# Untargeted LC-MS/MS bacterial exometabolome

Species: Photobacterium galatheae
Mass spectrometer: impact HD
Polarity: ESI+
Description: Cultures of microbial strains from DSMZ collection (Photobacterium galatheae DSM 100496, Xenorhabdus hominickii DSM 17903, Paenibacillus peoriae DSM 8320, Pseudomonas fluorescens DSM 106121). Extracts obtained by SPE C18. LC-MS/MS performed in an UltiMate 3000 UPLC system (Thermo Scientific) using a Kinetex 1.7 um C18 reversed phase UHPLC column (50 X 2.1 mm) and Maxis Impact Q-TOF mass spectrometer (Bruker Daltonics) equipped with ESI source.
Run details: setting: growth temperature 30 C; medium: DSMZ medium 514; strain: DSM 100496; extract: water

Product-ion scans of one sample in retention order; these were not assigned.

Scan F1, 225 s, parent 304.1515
strong (>30%): 174.9851
medium (5-30%): 147.0820 193.0007 231.0551
weak (<5%): 175.9914 258.9746

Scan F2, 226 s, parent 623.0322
strong (>30%): 477.9832 540.0026 558.0145 623.0317
medium (5-30%): 291.9244 331.9382 351.9472 353.9444 373.9550 393.9583 413.9683 415.9656 455.9793 457.9756 475.9906 478.9895 541.0109
weak (<5%): 559.0206

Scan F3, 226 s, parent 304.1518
strong (>30%): 174.9852
medium (5-30%): 175.9855 192.9976 231.0548
weak (<5%): 109.0225 147.0853

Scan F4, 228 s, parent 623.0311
strong (>30%): 477.9824 540.0027 623.0324
medium (5-30%): 289.9270 331.9396 351.9445 353.9424 393.9596 413.9698 415.9618 455.9799 475.9880 541.0036 558.0128
weak (<5%): 395.9539 457.9717

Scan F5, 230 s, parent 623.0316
strong (>30%): 540.0020 558.0138 623.0311
medium (5-30%): 329.9438 331.9396 351.9473 353.9401 393.9611 413.9661 415.9666 455.9813 457.9751 475.9875 477.9831 541.0054
weak (<5%): 269.9186 289.9240 478.9867

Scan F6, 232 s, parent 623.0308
strong (>30%): 540.0033 623.0323
medium (5-30%): 331.9402 351.9472 393.9621 413.9688 415.9647 455.9792 475.9864 477.9847 541.0063 558.0124
weak (<5%): 287.9283 291.9206 373.9530 559.0203

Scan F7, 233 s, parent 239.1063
strong (>30%): 98.9310 116.9459 134.9588
medium (5-30%): 95.0424 104.9893 105.0241 152.9731 157.9778 194.9745
weak (<5%): 170.9890

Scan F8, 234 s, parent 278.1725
strong (>30%): 91.0084 105.0270 117.0296 155.0520 179.0554 191.0574 203.0589 204.0669 205.0748 218.0845 233.1095 278.1726
medium (5-30%): 129.0317 178.0478 192.0635 193.0737 219.0882 234.1133

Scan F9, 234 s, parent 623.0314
strong (>30%): 540.0034 623.0339
medium (5-30%): 289.9266 331.9383 393.9608 413.9688 415.9621 455.9824 475.9879 477.9837 541.0050 558.0143
weak (<5%): 333.9345 351.9472 353.9401

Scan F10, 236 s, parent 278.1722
strong (>30%): 91.0082 105.0272 117.0296 155.0525 179.0555 191.0575 205.0746 218.0847 233.1101 278.1721
medium (5-30%): 115.0134 129.0321 178.0475 192.0637 193.0737 203.0592 204.0665 234.1136

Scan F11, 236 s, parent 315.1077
strong (>30%): 104.9911 149.0250
medium (5-30%): 98.9333 105.0296 105.9941 108.9867 110.0287 150.0273 175.0054 292.9695
weak (<5%): 83.0055 135.0839 167.1091 274.9632

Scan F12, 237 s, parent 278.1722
strong (>30%): 91.0082 105.0272 117.0296 155.0522 179.0556 191.0575 205.0747 218.0846 233.1094 278.1721
medium (5-30%): 115.0136 129.0318 178.0478 192.0636 193.0734 203.0595 204.0665 234.1128
